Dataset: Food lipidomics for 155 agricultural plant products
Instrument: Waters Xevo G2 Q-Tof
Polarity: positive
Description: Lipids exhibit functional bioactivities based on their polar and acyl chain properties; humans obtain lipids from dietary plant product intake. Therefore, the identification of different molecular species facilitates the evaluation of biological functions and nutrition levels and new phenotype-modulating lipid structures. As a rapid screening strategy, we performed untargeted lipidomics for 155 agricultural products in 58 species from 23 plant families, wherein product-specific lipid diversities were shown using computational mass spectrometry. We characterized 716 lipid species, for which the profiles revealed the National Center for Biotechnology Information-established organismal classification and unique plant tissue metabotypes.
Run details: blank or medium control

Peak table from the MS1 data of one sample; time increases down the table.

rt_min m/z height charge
9.45 419.314 4.0e2 -
9.45 114.095 2.9e2 -
9.45 129.106 2.0e2 -
9.45 517.279 3.8e2 -
9.45 151.125 2.9e2 -
9.46 128.107 4.8e2 -
9.46 217.104 1.8e2 -
9.47 450.351 3.1e2 -
9.47 338.357 1.7e2 -
9.47 156.137 1.7e2 -
9.47 183.150 4.9e2 -
9.47 392.290 3.8e2 -
9.47 114.089 3.7e2 -
9.47 155.117 3.3e2 -
9.47 413.265 1.8e2 -
9.48 207.162 3.1e2 -
9.48 450.370 2.2e2 -
9.48 428.382 2.6e2 -
9.48 151.122 5.2e2 -
9.48 866.806 2.7e2 -
9.48 111.094 2.5e2 -
9.48 195.130 1.7e2 -
9.49 171.147 4.5e2 -
9.49 128.111 4.2e2 -
9.49 153.136 2.1e2 -
9.50 155.123 3.2e2 -
9.50 285.221 2.5e2 -
9.50 149.017 1.6e2 -
9.50 427.387 3.8e2 -
9.50 199.171 2.9e2 -
9.50 207.154 2.3e2 -
9.51 173.122 1.6e2 -
9.51 892.820 2.3e2 -
9.52 850.779 4.2e2 -
9.52 450.357 3.0e2 -
9.53 301.208 3.0e2 -
9.53 137.107 3.0e2 -
9.54 155.116 3.9e2 -
9.54 219.179 1.8e2 -
9.54 209.081 3.1e2 -
9.54 125.109 2.6e2 -
9.54 142.129 2.1e2 -
9.55 142.122 4.2e2 -
9.55 279.155 4.2e2 -
9.55 207.161 4.1e2 -
9.55 158.152 4.0e2 -
9.55 156.141 3.4e2 -
9.55 866.836 3.1e2 -
9.55 251.183 2.9e2 -
9.56 151.124 5.8e2 -
9.56 183.151 5.2e2 -
9.56 139.124 4.1e2 -
9.56 156.137 2.6e2 -
9.56 206.159 1.8e2 -
9.57 251.127 4.2e2 -
9.57 338.342 3.3e2 -
9.57 279.157 3.2e2 -
9.57 918.859 2.3e2 -
9.58 146.114 4.5e2 -
9.58 128.105 3.8e2 -
9.58 450.355 3.0e2 -
9.58 129.109 2.0e2 -
9.58 167.026 3.3e2 -
9.58 206.151 2.0e2 -
9.59 171.150 4.7e2 -
9.59 155.119 3.1e2 -
9.60 392.289 5.5e2 -
9.60 155.108 5.9e2 -
9.60 279.093 2.6e2 -
9.61 301.217 4.5e2 -
9.61 427.387 3.9e2 -
9.61 128.108 3.6e2 -
9.61 125.106 2.4e2 -
9.61 436.343 1.7e2 -
9.62 207.150 2.3e2 -
9.62 302.222 2.3e2 -
9.62 1364.420 2.0e2 -
9.62 147.933 5.5e2 -
9.62 184.142 1.7e2 -
9.62 167.036 5.5e2 -
9.62 392.281 5.4e2 -
9.62 142.124 3.4e2 -
9.62 209.078 2.0e2 -
9.63 419.315 3.4e2 -
9.63 114.088 1.8e2 -
9.63 428.387 1.7e2 -
9.63 151.118 2.9e2 -
9.63 170.156 1.7e2 -
9.64 199.165 5.1e2 -
9.64 129.101 3.8e2 -
9.64 838.776 2.6e2 -
9.64 450.357 2.6e2 -
9.64 428.374 2.1e2 -
9.65 207.162 4.1e2 -
9.66 139.123 4.5e2 -
9.66 219.180 2.6e2 -
9.66 237.183 2.3e2 -
9.66 163.131 1.8e2 -
9.66 165.138 2.2e2 -
9.67 796.743 3.4e2 -
